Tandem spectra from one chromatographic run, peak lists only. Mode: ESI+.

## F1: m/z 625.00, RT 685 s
201.0466,35
279.0942,38
369.2977,58
413.3237,92
414.3272,19
457.3499,100
458.3542,24
501.3767,60
545.4027,33
589.4289,23

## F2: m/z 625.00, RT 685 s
201.0464,31
279.0945,33
369.2982,54
413.3233,94
439.2666,23
457.3500,100
458.3528,23
501.3763,56
545.4012,31
589.4291,26

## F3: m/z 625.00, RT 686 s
201.0465,28
279.0938,30
369.2977,49
413.3236,91
439.2667,30
457.3497,100
458.3544,24
501.3763,55
545.4019,32
589.4286,25

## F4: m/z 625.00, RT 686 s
201.0468,25
279.0943,29
369.2982,40
413.3242,85
439.2669,34
457.3499,100
458.3539,24
501.3761,58
545.4016,35
589.4295,24

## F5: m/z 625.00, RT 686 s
201.0470,22
279.0945,25
369.2974,37
413.3239,82
439.2669,38
457.3507,100
458.3537,23
501.3768,54
545.4025,34
589.4305,25

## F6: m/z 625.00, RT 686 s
201.0471,22
279.0937,25
369.2978,34
413.3235,82
439.2671,45
457.3497,100
458.3531,23
501.3760,61
545.4021,36
589.4287,25

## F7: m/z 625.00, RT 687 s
201.0471,21
279.0944,23
369.2984,29
413.3240,81
439.2670,52
457.3506,100
458.3534,23
501.3769,60
545.4033,36
589.4288,23

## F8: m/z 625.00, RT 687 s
201.0471,24
279.0938,26
369.2972,25
413.3235,73
439.2669,61
457.3499,100
458.3531,23
501.3759,62
545.4024,37
589.4280,21

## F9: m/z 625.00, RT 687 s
201.0470,26
279.0939,26
369.2970,24
413.3237,75
425.2877,36
439.2669,68
457.3498,100
458.3539,24
501.3764,64
545.4025,36

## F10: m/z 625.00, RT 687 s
201.0465,25
279.0943,28
369.2979,24
413.3237,71
425.2878,83
439.2670,61
457.3499,100
458.3544,24
501.3764,67
545.4022,35

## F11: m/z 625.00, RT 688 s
201.0466,15
279.0949,19
413.3242,40
425.2878,100
426.2910,21
439.2669,33
457.3503,61
458.3533,14
501.3768,39
545.4020,21

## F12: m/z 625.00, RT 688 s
201.0470,11
279.0942,11
413.3242,23
425.2879,100
426.2915,23
439.2670,15
457.3505,34
458.3533,8
501.3766,22
545.4030,12

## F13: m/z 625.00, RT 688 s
201.0470,7
279.0946,8
405.3091,6
413.3238,14
425.2877,100
426.2910,22
439.2680,6
457.3503,19
501.3765,13
545.4020,7

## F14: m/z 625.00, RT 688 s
171.1385,4
201.0472,6
279.0944,6
405.3094,5
413.3243,10
425.2881,100
426.2916,23
457.3508,13
501.3772,9
545.4036,4

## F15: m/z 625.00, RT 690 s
100.0763,4
201.0469,8
279.0941,8
369.2980,5
413.3240,8
425.2876,100
426.2909,22
429.2614,5
457.3496,11
501.3762,6

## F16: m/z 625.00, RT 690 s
100.0760,7
201.0466,10
279.0941,12
369.2973,8
413.3239,12
425.2876,100
426.2908,23
429.2616,8
457.3501,14
501.3761,9

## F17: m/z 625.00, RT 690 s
100.0759,11
201.0469,18
276.1757,10
279.0943,18
369.2984,16
413.3238,18
425.2878,100
426.2907,22
457.3501,23
501.3766,14

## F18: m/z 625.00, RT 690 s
100.0765,22
201.0470,37
276.1757,19
279.0939,36
369.2980,34
413.3236,34
425.2878,100
426.2915,21
457.3492,41
501.3755,23

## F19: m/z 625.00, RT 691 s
98.9615,29
100.0764,38
201.0473,60
276.1750,26
279.0935,58
369.2981,76
413.3239,64
425.2868,100
457.3491,77
501.3755,43

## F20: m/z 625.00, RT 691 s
98.9618,34
100.0760,40
201.0465,67
276.1756,31
279.0945,76
369.2977,100
413.3237,85
425.2883,71
457.3488,84
501.3751,54

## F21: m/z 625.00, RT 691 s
98.9619,36
100.0760,37
201.0470,68
279.0940,74
369.2982,100
413.3232,89
425.2870,43
443.3339,32
457.3486,89
501.3769,50

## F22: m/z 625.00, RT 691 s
100.0763,36
201.0475,58
279.0941,61
369.2980,93
413.3238,100
443.3354,32
457.3498,93
501.3767,50
545.4041,34
589.4303,32

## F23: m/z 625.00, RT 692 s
100.0761,31
201.0470,49
260.1434,29
279.0943,57
369.2973,70
413.3244,100
457.3501,92
501.3761,50
545.4019,38
589.4291,32

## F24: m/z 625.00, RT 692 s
100.0760,28
201.0472,46
279.0941,49
369.2977,53
381.2628,30
413.3246,100
457.3496,90
501.3768,59
545.4025,39
589.4291,34

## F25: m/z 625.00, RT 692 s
100.0761,29
201.0469,42
279.0939,45
369.2983,45
381.2614,28
413.3243,100
457.3499,99
501.3769,65
545.4017,45
589.4288,35

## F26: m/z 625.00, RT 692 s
100.0759,28
201.0467,46
279.0938,46
369.2964,31
381.2619,30
413.3239,92
457.3495,100
501.3761,67
545.4019,45
589.4291,33

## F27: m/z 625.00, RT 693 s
201.0470,44
279.0941,49
369.2983,27
381.2610,26
413.3240,77
457.3507,100
458.3559,30
501.3776,68
545.4027,44
589.4280,25

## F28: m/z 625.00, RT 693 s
98.9619,25
100.0761,29
201.0471,48
279.0941,47
413.3235,71
457.3498,100
458.3553,30
501.3768,73
545.4028,46
589.4301,26

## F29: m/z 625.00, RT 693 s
98.9618,27
100.0760,34
201.0472,56
279.0945,58
413.3244,70
443.3351,25
457.3505,100
458.3549,29
501.3765,66
545.4039,41

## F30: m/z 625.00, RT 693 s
98.9617,36
100.0765,44
201.0467,72
279.0939,77
413.3242,71
443.3347,33
457.3493,100
458.3553,33
501.3770,80
545.4015,42

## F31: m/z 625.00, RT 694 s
98.9615,37
100.0762,53
201.0469,87
279.0940,85
413.3245,67
443.3339,42
457.3496,100
458.3546,32
501.3766,69
545.4026,35

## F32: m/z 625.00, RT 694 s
98.9621,44
100.0757,53
124.0868,38
201.0469,91
279.0941,93
413.3240,64
443.3347,42
457.3505,100
501.3762,63
545.4027,37

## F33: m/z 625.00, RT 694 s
98.9621,44
100.0762,62
124.0873,40
201.0467,88
279.0936,100
284.2957,36
413.3246,59
443.3343,42
457.3503,85
501.3761,50

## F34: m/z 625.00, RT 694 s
98.9617,53
100.0757,62
124.0869,39
201.0469,100
279.0945,98
284.2955,33
413.3233,69
443.3347,49
457.3499,86
501.3759,50

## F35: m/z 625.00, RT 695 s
98.9618,50
100.0758,56
124.0870,36
201.0470,100
279.0941,96
301.0755,32
413.3235,60
443.3334,46
457.3499,81
501.3762,48

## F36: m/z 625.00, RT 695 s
98.9618,42
100.0762,54
124.0870,34
201.0469,100
279.0929,96
369.2983,34
413.3238,64
443.3339,50
457.3491,74
501.3767,42

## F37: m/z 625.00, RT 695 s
98.9621,49
100.0758,55
124.0874,40
201.0471,90
279.0938,100
413.3242,56
443.3336,42
457.3500,72
487.3620,35
501.3766,40

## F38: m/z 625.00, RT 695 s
98.9621,50
100.0762,55
124.0874,37
201.0467,100
279.0941,99
413.3238,56
443.3337,45
457.3481,66
487.3622,31
501.3764,41

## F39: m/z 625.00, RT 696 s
98.9616,33
100.0759,40
124.0872,32
201.0464,89
279.0939,100
301.0749,35
413.3225,40
443.3334,27
457.3484,46
501.3755,27

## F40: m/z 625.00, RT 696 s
58.0292,39
69.9936,51
98.9621,80
100.0761,100
124.0871,45
201.0473,90
279.0947,85
413.3246,43
443.3347,43
457.3518,55

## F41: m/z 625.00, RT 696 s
98.9609,41
100.0759,60
124.0873,41
201.0470,100
279.0941,99
301.0764,49
413.3242,58
443.3340,50
457.3493,63
501.3754,38

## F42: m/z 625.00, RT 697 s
69.9941,48
98.9617,81
100.0758,100
124.0871,49
201.0468,81
279.0940,87
301.0761,44
413.3253,42
443.3346,39
457.3488,50

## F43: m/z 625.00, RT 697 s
98.9619,47
100.0762,50
124.0876,36
201.0466,88
279.0945,100
301.0758,43
413.3238,44
443.3332,41
457.3493,50
501.3767,35

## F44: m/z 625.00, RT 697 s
98.9613,46
100.0760,60
201.0465,95
279.0944,100
301.0753,48
405.3440,39
413.3238,46
443.3337,47
457.3506,61
501.3768,40

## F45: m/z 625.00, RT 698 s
98.9622,46
100.0761,58
201.0468,94
279.0942,100
284.2956,43
301.0768,45
405.3454,57
413.3236,47
443.3344,46
457.3485,65

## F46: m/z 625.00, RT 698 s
98.9620,47
100.0761,53
124.0874,39
201.0465,95
279.0939,100
301.0750,40
405.3451,59
413.3239,42
443.3340,44
457.3485,49

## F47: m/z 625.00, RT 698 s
98.9620,44
100.0761,52
201.0469,99
279.0934,100
301.0757,43
405.3460,53
413.3231,42
443.3347,42
457.3487,50
540.5353,38

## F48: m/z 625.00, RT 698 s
98.9613,45
100.0757,53
201.0474,100
279.0934,100
301.0753,44
405.3452,47
413.3240,41
443.3333,45
457.3496,55
540.5336,39

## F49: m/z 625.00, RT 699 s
98.9618,47
100.0762,71
124.0875,39
201.0471,99
279.0940,100
301.0756,39
413.3241,47
443.3358,49
457.3492,55
501.3770,35

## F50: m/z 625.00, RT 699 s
98.9616,41
100.0761,64
124.0869,38
201.0468,99
279.0938,100
301.0755,30
413.3248,38
443.3344,41
457.3496,51
487.3606,29

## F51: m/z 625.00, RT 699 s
98.9619,40
100.0764,59
124.0878,38
201.0466,92
279.0938,100
290.1908,29
301.0747,34
413.3238,37
443.3340,37
457.3504,43

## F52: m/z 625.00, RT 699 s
98.9623,39
100.0764,53
124.0872,36
201.0465,97
279.0939,100
290.1904,37
301.0760,34
413.3234,38
443.3329,36
457.3484,47

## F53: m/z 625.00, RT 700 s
98.9618,41
100.0762,64
124.0875,35
201.0470,100
279.0936,97
290.1913,40
301.0754,34
413.3236,36
443.3342,40
457.3496,49

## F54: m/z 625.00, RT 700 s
98.9617,47
100.0758,66
124.0869,37
201.0466,92
279.0947,100
290.1917,48
413.3242,41
443.3347,42
457.3497,51
487.3594,36

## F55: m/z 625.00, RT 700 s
98.9618,43
100.0760,60
124.0872,43
201.0467,84
279.0928,100
290.1903,48
413.3232,43
443.3342,45
457.3496,50
487.3598,35

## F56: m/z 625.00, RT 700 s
98.9621,47
100.0761,55
124.0871,38
201.0462,95
279.0932,100
290.1915,38
301.0759,32
413.3224,37
443.3344,39
457.3491,46

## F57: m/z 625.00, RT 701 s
98.9620,41
100.0758,58
124.0870,35
201.0466,100
279.0941,98
290.1911,33
301.0763,32
413.3227,34
443.3351,43
457.3500,45

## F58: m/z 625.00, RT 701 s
98.9617,37
100.0758,53
124.0871,33
201.0469,100
279.0933,95
301.0753,31
413.3233,33
443.3341,37
457.3488,39
487.3595,26

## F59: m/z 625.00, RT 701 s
98.9615,36
100.0758,54
124.0871,35
201.0465,86
279.0938,100
301.0754,29
413.3234,32
443.3345,37
457.3497,48
487.3611,31

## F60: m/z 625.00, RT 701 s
98.9617,37
100.0760,56
124.0870,39
201.0465,98
279.0936,100
301.0756,28
399.3090,28
413.3226,35
443.3344,46
457.3498,48

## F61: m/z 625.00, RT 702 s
98.9618,38
100.0762,57
124.0871,37
201.0463,99
279.0932,100
301.0753,28
395.2294,31
413.3229,32
443.3335,38
457.3476,37

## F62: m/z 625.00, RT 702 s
98.9616,37
100.0761,59
124.0876,39
201.0464,91
279.0940,100
395.2291,34
413.3241,33
443.3340,42
457.3503,40
487.3602,31

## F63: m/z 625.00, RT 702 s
98.9616,37
100.0758,52
124.0870,33
201.0466,92
279.0938,100
301.0756,33
395.2288,47
413.3228,33
443.3320,40
457.3498,45

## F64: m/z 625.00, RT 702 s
98.9612,39
98.9840,42
100.0760,59
124.0871,37
201.0466,98
279.0937,100
395.2298,74
413.3230,38
443.3339,42
457.3501,47

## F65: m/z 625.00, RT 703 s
98.9615,36
98.9841,54
100.0763,62
201.0471,100
279.0936,93
395.2288,91
413.3232,37
443.3340,43
457.3504,43
509.3435,36

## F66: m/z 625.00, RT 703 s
98.9610,31
98.9845,62
100.0764,51
124.0872,32
201.0467,88
279.0936,99
301.0764,30
395.2298,100
443.3349,36
457.3485,34

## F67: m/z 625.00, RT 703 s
98.9615,29
98.9843,54
100.0763,46
124.0871,28
201.0470,84
279.0935,79
301.0757,24
395.2299,100
443.3336,34
457.3499,32

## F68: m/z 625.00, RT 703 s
98.9619,24
98.9848,60
100.0758,38
124.0873,25
201.0464,60
279.0938,60
301.0771,20
395.2298,100
443.3343,22
457.3483,28

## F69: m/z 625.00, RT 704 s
98.9842,58
100.0760,30
124.0873,21
201.0463,55
279.0942,64
301.0750,18
395.2300,100
396.2346,18
443.3330,20
457.3502,24

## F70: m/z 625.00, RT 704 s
98.9615,18
98.9844,63
100.0759,30
124.0874,20
201.0469,52
279.0937,50
395.2300,100
396.2341,20
443.3337,18
457.3486,21

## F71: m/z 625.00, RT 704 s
98.9844,57
100.0762,24
124.0868,15
201.0465,41
279.0940,48
373.2486,17
395.2297,100
396.2335,17
443.3341,18
457.3492,19

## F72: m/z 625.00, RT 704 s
98.9843,56
100.0761,23
124.0871,16
201.0466,43
279.0937,47
373.2480,14
395.2301,100
396.2340,19
443.3339,17
457.3501,16

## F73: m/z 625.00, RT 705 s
98.9842,57
100.0763,26
124.0870,15
201.0466,41
279.0937,45
373.2477,15
395.2297,100
396.2343,17
443.3344,17
457.3496,16

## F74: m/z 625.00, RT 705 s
98.9842,57
100.0762,25
124.0870,12
201.0466,37
279.0940,42
373.2480,14
395.2299,100
396.2339,17
443.3344,15
457.3498,14

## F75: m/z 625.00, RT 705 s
98.9845,62
100.0762,23
124.0872,15
201.0464,38
279.0945,42
284.2952,19
395.2298,100
396.2337,18
413.3252,15
443.3343,17

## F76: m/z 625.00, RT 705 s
98.9840,58
100.0760,21
124.0874,15
201.0467,40
279.0941,39
284.2954,36
373.2493,15
395.2300,100
396.2333,16
443.3346,17

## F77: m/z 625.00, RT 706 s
98.9843,57
100.0757,24
201.0473,37
279.0939,38
284.2949,69
373.2480,15
395.2299,100
396.2333,15
443.3339,16
457.3490,14

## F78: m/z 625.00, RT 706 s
98.9844,49
100.0759,20
201.0463,40
279.0935,41
284.2950,100
285.2988,20
373.2493,13
395.2297,83
396.2345,14
443.3346,14

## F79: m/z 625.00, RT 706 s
98.9843,33
100.0760,14
201.0468,27
279.0936,28
284.2953,100
285.2990,19
373.2491,9
395.2294,61
443.3342,9
457.3501,9

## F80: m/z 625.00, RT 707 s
98.9842,26
100.0763,11
124.0868,7
201.0465,17
279.0936,18
284.2952,100
285.2982,18
395.2297,45
396.2349,8
443.3339,7

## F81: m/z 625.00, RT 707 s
98.9843,27
100.0762,11
124.0876,8
201.0464,19
279.0939,19
284.2952,100
285.2982,18
373.2483,7
395.2301,48
396.2327,8

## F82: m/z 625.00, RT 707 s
98.9845,29
100.0764,12
124.0875,9
201.0462,20
279.0939,21
284.2950,100
285.2985,19
395.2299,49
396.2334,8
443.3338,8

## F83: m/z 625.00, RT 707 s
98.9844,35
100.0758,16
124.0872,11
201.0463,32
279.0940,32
284.2951,100
285.2986,18
395.2303,65
396.2331,11
443.3340,11

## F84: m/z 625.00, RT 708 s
98.9842,52
100.0759,25
124.0867,17
201.0461,32
279.0934,42
284.2948,100
285.2987,19
395.2296,92
443.3334,16
457.3501,14

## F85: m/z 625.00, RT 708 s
98.9847,56
100.0761,28
124.0872,17
201.0463,43
279.0940,51
284.2953,67
395.2298,100
443.3339,17
457.3489,16
522.3907,15

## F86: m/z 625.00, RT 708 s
98.9843,55
100.0760,27
124.0875,19
201.0462,48
279.0935,48
284.2946,37
395.2299,100
396.2342,18
443.3336,19
522.3937,18

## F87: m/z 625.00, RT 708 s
98.9841,52
100.0758,27
124.0872,21
201.0464,50
279.0933,54
284.2951,23
395.2294,100
396.2338,17
443.3334,19
573.4711,22

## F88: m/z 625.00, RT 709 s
98.9840,55
100.0760,27
201.0470,54
228.2328,22
279.0933,53
373.2496,17
395.2300,100
443.3343,19
457.3495,18
573.4715,35

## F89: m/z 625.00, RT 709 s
98.9843,50
100.0758,29
124.0873,19
201.0463,51
228.2326,39
279.0933,50
310.3107,20
395.2294,100
443.3339,20
573.4709,50

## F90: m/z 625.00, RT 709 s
98.9844,54
100.0760,29
124.0873,19
201.0466,55
228.2324,53
279.0937,57
310.3113,31
395.2296,100
443.3332,19
573.4705,50

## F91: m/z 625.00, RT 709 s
98.9843,57
100.0759,30
124.0872,25
201.0465,56
228.2321,71
279.0938,61
310.3106,39
395.2298,100
443.3341,23
573.4706,52

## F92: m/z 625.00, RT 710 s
98.9841,51
100.0760,32
201.0465,48
228.2322,73
279.0938,56
310.3109,39
395.2299,100
443.3335,21
457.3502,23
573.4711,42

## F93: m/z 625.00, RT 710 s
98.9841,56
100.0757,35
124.0870,22
201.0463,62
228.2320,61
279.0938,69
310.3107,36
395.2296,100
443.3333,25
573.4720,33

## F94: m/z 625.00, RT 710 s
98.9843,59
100.0758,40
124.0865,24
201.0468,68
228.2324,45
279.0940,75
290.1909,26
310.3111,30
395.2291,100
443.3334,22

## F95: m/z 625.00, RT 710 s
98.9844,52
100.0759,39
124.0875,26
201.0467,76
228.2325,31
279.0934,82
290.1907,31
301.0759,25
395.2299,100
443.3338,25

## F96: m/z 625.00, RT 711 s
98.9846,59
100.0761,45
124.0870,28
201.0466,72
228.2321,22
279.0944,71
290.1913,35
395.2299,100
443.3324,28
457.3490,27

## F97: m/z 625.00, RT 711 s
98.9618,25
98.9844,57
100.0757,42
124.0869,28
201.0468,73
279.0940,71
290.1907,36
395.2301,100
443.3351,31
457.3496,28

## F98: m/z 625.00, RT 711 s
98.9845,58
100.0758,51
124.0870,30
201.0464,87
279.0943,100
290.1910,38
395.2298,97
443.3346,37
457.3485,31
559.1320,31

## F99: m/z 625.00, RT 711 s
98.9842,56
100.0757,45
124.0868,32
201.0468,83
279.0937,98
290.1904,33
395.2290,100
443.3345,39
457.3486,30
559.1315,54

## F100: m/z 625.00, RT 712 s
98.9845,41
100.0764,40
124.0871,30
201.0466,69
279.0941,69
395.2300,77
443.3342,29
559.1308,100
560.1315,45
561.1309,33

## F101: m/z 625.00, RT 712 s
98.9849,21
100.0759,19
201.0467,39
279.0937,46
395.2295,37
443.3354,14
531.4228,18
559.1310,100
560.1319,50
561.1300,32

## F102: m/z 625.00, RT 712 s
98.9840,11
100.0761,11
201.0466,19
279.0933,20
395.2296,18
531.4210,15
559.1312,100
560.1317,49
561.1294,35
562.1306,12

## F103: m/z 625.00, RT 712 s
201.0467,12
266.9998,8
279.0938,13
355.0705,9
395.2304,11
531.4235,12
559.1313,100
560.1317,48
561.1298,34
562.1304,12

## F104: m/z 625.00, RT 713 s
266.9995,9
279.0941,9
281.0518,9
355.0699,10
395.2305,8
531.4221,10
559.1313,100
560.1321,49
561.1299,36
562.1293,13

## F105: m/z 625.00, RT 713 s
201.0467,6
266.9998,9
279.0941,7
281.0517,8
355.0710,9
531.4229,7
559.1317,100
560.1324,48
561.1309,36
562.1305,12

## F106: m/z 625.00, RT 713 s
201.0468,5
207.0329,5
266.9998,9
279.0942,6
281.0514,9
355.0705,10
559.1312,100
560.1319,49
561.1300,35
562.1305,12

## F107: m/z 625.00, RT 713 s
201.0469,5
207.0327,5
266.9995,9
279.0939,5
281.0513,9
355.0697,9
559.1313,100
560.1320,49
561.1302,36
562.1304,12

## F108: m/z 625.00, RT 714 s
201.0469,5
207.0324,5
266.9992,9
279.0944,6
281.0512,9
355.0703,10
559.1314,100
560.1319,50
561.1298,36
562.1301,12

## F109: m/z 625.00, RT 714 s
201.0468,6
207.0327,5
266.9998,10
279.0942,6
281.0516,9
355.0701,10
559.1314,100
560.1319,48
561.1302,36
562.1305,13

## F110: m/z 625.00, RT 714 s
201.0469,6
207.0326,6
266.9998,10
279.0942,6
281.0515,9
355.0700,9
559.1315,100
560.1319,49
561.1301,35
562.1302,13

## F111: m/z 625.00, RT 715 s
201.0465,6
207.0328,5
267.0000,9
279.0943,7
281.0514,8
355.0706,10
559.1313,100
560.1320,49
561.1299,36
562.1302,12

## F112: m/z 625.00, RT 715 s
201.0471,9
266.9995,9
279.0937,9
281.0522,10
355.0701,9
395.2303,5
559.1317,100
560.1323,47
561.1305,36
562.1304,12

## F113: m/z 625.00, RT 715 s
201.0467,11
266.9999,9
279.0938,11
281.0511,9
355.0700,9
395.2307,7
559.1313,100
560.1324,47
561.1300,35
562.1305,12

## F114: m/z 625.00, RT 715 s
100.0761,9
201.0462,14
279.0941,15
281.0518,8
395.2298,10
523.3611,8
559.1316,100
560.1321,48
561.1301,33
562.1312,10

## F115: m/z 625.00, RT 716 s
100.0764,17
124.0875,11
201.0465,26
279.0938,28
395.2295,16
443.3346,12
559.1316,100
560.1323,49
561.1304,35
562.1298,11

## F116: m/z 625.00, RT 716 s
100.0761,35
124.0872,23
201.0468,57
279.0939,62
395.2300,28
443.3341,25
457.3503,21
559.1315,100
560.1323,49
561.1297,33

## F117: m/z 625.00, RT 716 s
98.9841,31
100.0759,64
124.0870,35
201.0463,90
279.0945,100
310.3104,46
395.2304,48
443.3342,38
559.1318,71
560.1345,34

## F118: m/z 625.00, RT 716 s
95.0860,34
97.1021,32
100.0759,57
135.1176,41
201.0468,81
275.2744,37
279.0941,100
310.3111,55
395.2304,45
443.3344,34

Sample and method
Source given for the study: cover crops
Preparation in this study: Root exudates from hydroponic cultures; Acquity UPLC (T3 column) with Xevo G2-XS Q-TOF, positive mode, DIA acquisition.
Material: root exudate
Method: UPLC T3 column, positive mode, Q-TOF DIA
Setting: hydroponic
Data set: CoverCrop RootExudates LCMS/MS DIA
